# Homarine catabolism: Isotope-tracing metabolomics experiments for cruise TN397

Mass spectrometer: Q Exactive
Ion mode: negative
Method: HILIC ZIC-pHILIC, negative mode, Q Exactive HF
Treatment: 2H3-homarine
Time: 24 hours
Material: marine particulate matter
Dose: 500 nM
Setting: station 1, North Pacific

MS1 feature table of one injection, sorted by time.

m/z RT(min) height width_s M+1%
141.066 16.62 5.9e4 31 -
91.031 16.62 5.5e4 8 -
61.017 16.65 4.0e5 8 -
161.046 16.65 2.1e5 7 -
61.037 16.65 6.9e4 11 -
85.003 16.65 6.9e4 22 -
137.054 16.65 5.9e4 19 -
141.030 16.65 5.7e4 23 -
112.051 16.65 5.2e4 37 -
61.027 16.67 9.8e4 14 -
213.089 16.70 8.7e4 9 -
68.024 16.84 1.4e5 18 -
98.955 16.85 4.3e5 5 -
136.939 16.85 3.1e5 4 -
84.019 16.85 3.0e5 12 -
136.891 16.85 2.8e5 5 -
210.059 16.85 2.8e5 21 -
93.020 16.85 1.9e5 13 -
92.049 16.85 1.7e5 39 -
78.918 16.85 1.5e5 35 -
133.059 16.85 1.4e5 16 -
112.014 16.85 1.3e5 16 -
94.040 16.85 1.2e5 33 -
176.046 16.85 7.8e4 13 -
80.024 16.85 7.2e4 46 -
205.160 16.85 6.6e4 42 -
125.071 16.85 6.2e4 19 -
91.039 16.85 5.6e4 26 -
146.046 16.85 5.3e4 17 -
203.057 16.85 4.9e4 16 -
121.040 16.87 3.6e5 18 -
226.054 16.87 3.5e5 111 -
147.067 16.87 3.4e5 27 -
112.998 16.87 3.1e5 29 -
96.056 16.87 2.1e5 7 -
108.056 16.87 2.1e5 27 -
96.008 16.87 1.6e5 18 -
166.062 16.87 1.6e5 14 -
184.062 16.87 1.5e5 32 -
160.062 16.87 1.3e5 6 -
96.019 16.87 1.2e5 22 -
159.031 16.87 9.8e4 6 -
95.060 16.87 9.4e4 7 -
157.011 16.87 8.6e4 35 -
176.082 16.87 7.8e4 41 -
123.030 16.87 7.5e4 11 -
99.925 16.87 5.7e4 23 -
283.637 16.87 5.6e4 43 -
61.017 16.88 4.1e5 9 -
98.035 16.88 1.9e5 6 -
123.019 16.88 1.6e5 28 -
161.083 16.88 1.5e5 42 -
141.001 16.88 1.5e5 23 -
100.003 16.88 1.2e5 12 -
154.061 16.88 1.1e5 6 -
146.054 16.88 9.9e4 30 -
204.089 16.88 8.6e4 42 -
180.077 16.88 8.5e4 24 -
93.028 16.88 8.0e4 45 -
196.062 16.88 7.9e4 55 -
82.960 16.88 7.7e4 28 -
103.029 16.88 6.9e4 13 -
141.030 16.88 6.9e4 42 -
167.057 16.88 6.9e4 21 -
199.073 16.88 6.6e4 60 -
168.041 16.88 5.4e4 7 -
226.913 16.88 5.1e4 15 -
255.233 16.90 1.3e5 203 -
212.235 16.90 6.5e4 12 -
212.018 16.90 5.5e4 14 -
151.039 16.90 5.0e4 13 -
61.003 16.93 1.3e5 8 -
147.056 16.93 6.0e4 9 -
227.058 16.93 5.7e4 46 -
215.074 16.95 1.7e5 30 -
61.036 16.95 1.2e5 9 -
115.006 16.95 4.9e4 11 -
61.001 16.96 5.5e5 11 -
61.115 16.96 2.5e5 30 -
121.029 16.96 2.3e5 159 -
228.070 16.96 1.3e5 11 -
119.024 16.98 3.0e5 24 -
117.020 16.98 1.8e5 5 -
165.078 16.98 1.3e5 26 -
162.078 16.98 1.1e5 30 -
155.036 16.98 1.0e5 32 -
210.078 16.98 9.8e4 44 -
156.056 16.98 9.7e4 27 -
205.073 16.98 9.4e4 22 -
158.072 16.98 8.9e4 31 -
188.094 16.98 6.0e4 15 -
146.046 16.98 5.2e4 15 -
85.040 16.99 7.0e4 41 -
133.984 17.01 1.6e5 88 -
92.959 17.01 9.4e4 10 -
132.019 17.01 9.2e4 27 -
135.038 17.01 7.5e4 24 -
99.055 17.01 5.7e4 33 -
182.056 17.01 5.5e4 13 -
100.985 17.02 1.2e5 72 -
